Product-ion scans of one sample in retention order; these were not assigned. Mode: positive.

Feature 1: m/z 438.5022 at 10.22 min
(438.5036,999)

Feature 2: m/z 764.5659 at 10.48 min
(184.0740,35)
(538.2549,8)
(565.2442,6)
(607.2561,6)
(625.2640,7)
(761.3945,6)
(764.5649,999)

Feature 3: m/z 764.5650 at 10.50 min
(184.0739,44)
(185.0762,8)
(239.2385,9)
(261.2240,9)
(262.2549,10)
(327.2921,7)
(415.2661,6)
(482.3096,9)
(625.2691,6)
(761.5951,5)
(764.5657,999)

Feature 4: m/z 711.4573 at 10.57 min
(120.9659,122)
(239.2358,57)
(573.4872,475)
(574.4922,249)
(575.4904,59)
(593.4539,72)
(595.4697,999)
(596.4725,471)
(597.4679,104)
(613.4834,135)
(614.4941,59)
(693.4445,919)
(694.4509,347)
(695.4458,75)

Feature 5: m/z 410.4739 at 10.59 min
(187.1471,55)
(201.1703,42)
(214.2484,39)
(215.1802,58)
(239.1805,38)
(253.1996,41)
(295.2397,82)
(313.2515,73)
(393.3516,42)
(410.4736,999)

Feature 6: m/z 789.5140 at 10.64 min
(125.0016,9)
(184.0732,282)
(185.0785,24)
(337.2755,12)
(483.2909,9)
(505.2767,10)
(511.2881,64)
(512.2900,23)
(533.2744,111)
(534.2806,21)
(613.4837,39)
(614.4815,14)
(617.5233,13)
(789.5129,999)

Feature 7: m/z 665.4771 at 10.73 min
(204.1109,48)
(261.2212,22)
(313.2735,23)
(341.1630,24)
(573.4868,18)
(665.4743,999)

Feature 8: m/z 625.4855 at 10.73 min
(181.1218,25)
(301.1788,13)
(393.9703,24)
(413.9757,15)
(415.9701,14)
(455.9873,23)
(475.9926,24)
(477.9885,44)
(540.0075,120)
(541.0099,19)
(558.0172,38)
(622.0291,999)
(623.0327,259)

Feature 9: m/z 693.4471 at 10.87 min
(121.1015,83)
(135.1178,149)
(190.9008,76)
(243.2115,92)
(261.2231,321)
(317.2529,91)
(318.2532,80)
(335.2581,276)
(595.4749,999)
(596.4748,451)
(597.4884,131)
(599.4650,64)
(599.5054,135)
(693.4567,80)

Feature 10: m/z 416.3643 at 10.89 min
(107.0469,13)
(150.0678,124)
(151.0754,999)
(152.0812,132)
(153.0824,20)
(163.0763,26)
(164.0824,34)
(176.0798,14)
(177.0920,61)
(191.1060,178)
(192.1103,23)
(205.1228,21)
(413.3284,14)
(416.3667,161)

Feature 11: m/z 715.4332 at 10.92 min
(120.9633,178)
(335.2537,79)
(497.2840,90)
(574.4952,80)
(575.4755,71)
(595.4720,576)
(596.4744,549)
(597.4731,247)
(615.4947,162)
(617.4548,999)
(618.4592,518)
(619.4608,96)
(694.4474,191)
(715.4312,411)

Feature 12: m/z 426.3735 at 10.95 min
(425.2906,62)
(426.2751,52)
(426.3729,999)

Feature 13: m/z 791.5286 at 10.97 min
(184.0739,72)
(337.2735,10)
(483.2902,8)
(491.3063,11)
(507.2882,8)
(511.2889,68)
(512.2967,26)
(535.2922,97)
(536.2923,42)
(537.3006,8)
(615.4959,47)
(616.4972,16)
(657.5028,11)
(791.5281,999)

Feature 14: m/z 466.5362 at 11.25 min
(466.5361,999)

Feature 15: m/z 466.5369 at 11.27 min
(466.5351,999)

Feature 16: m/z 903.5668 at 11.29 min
(537.2499,139)
(538.2589,213)
(539.2598,99)
(565.2464,253)
(566.2548,98)
(581.2715,73)
(607.2563,118)
(624.2584,108)
(625.2660,664)
(626.2698,278)
(627.2798,220)
(885.5494,201)
(886.5593,105)
(903.5647,999)

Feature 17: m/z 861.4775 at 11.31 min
(464.3018,21)
(583.2557,38)
(584.2563,23)
(605.2299,68)
(606.2376,33)
(636.5988,22)
(861.4786,999)

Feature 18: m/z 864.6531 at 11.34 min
(184.0744,38)
(593.2717,15)
(605.2480,15)
(861.4752,111)
(862.4799,70)
(864.6550,999)

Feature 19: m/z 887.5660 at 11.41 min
(533.2576,97)
(559.2338,91)
(591.2611,999)
(592.2635,410)
(593.2719,287)
(594.2777,117)
(608.2630,171)
(609.2702,509)
(610.2733,190)
(867.5408,146)
(869.5557,159)
(870.5588,99)
(885.5538,265)
(887.5646,416)

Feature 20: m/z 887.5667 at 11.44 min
(531.2393,70)
(549.2501,67)
(559.2365,62)
(591.2599,999)
(592.2634,387)
(593.2701,111)
(608.2629,167)
(609.2700,448)
(610.2736,182)
(611.2767,44)
(869.5546,140)
(870.5622,76)
(885.5466,33)
(887.5673,394)

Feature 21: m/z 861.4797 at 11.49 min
(270.9873,15)
(583.2554,48)
(584.2566,23)
(605.2365,85)
(606.2390,17)
(639.5018,23)
(640.5087,14)
(861.4764,999)

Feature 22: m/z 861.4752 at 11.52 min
(583.2541,54)
(584.2513,15)
(605.2396,87)
(606.2420,24)
(639.4973,33)
(640.4927,18)
(861.4755,999)

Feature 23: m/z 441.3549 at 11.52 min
(438.5146,52)
(441.3543,999)

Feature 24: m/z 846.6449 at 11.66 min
(843.5535,19)
(844.0342,15)
(844.6422,15)
(846.6429,999)

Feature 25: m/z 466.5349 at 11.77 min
(242.2808,32)
(466.5358,999)

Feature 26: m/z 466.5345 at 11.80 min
(466.4784,90)
(466.5359,999)

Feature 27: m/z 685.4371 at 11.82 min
(685.4371,999)

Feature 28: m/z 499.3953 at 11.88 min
(90.9761,42)
(106.0652,164)
(499.3969,999)

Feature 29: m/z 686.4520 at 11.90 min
(423.2615,35)
(671.1226,63)
(683.4187,32)
(684.4217,34)
(686.4508,999)

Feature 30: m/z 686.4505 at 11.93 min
(452.7830,56)
(670.7761,65)
(671.1125,73)
(686.4516,999)

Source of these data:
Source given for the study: food metagenome
MS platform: maXis
Method: dilution 5x
Material: Silver Needles
Title: GFOP - subsets - Qemistree
Repository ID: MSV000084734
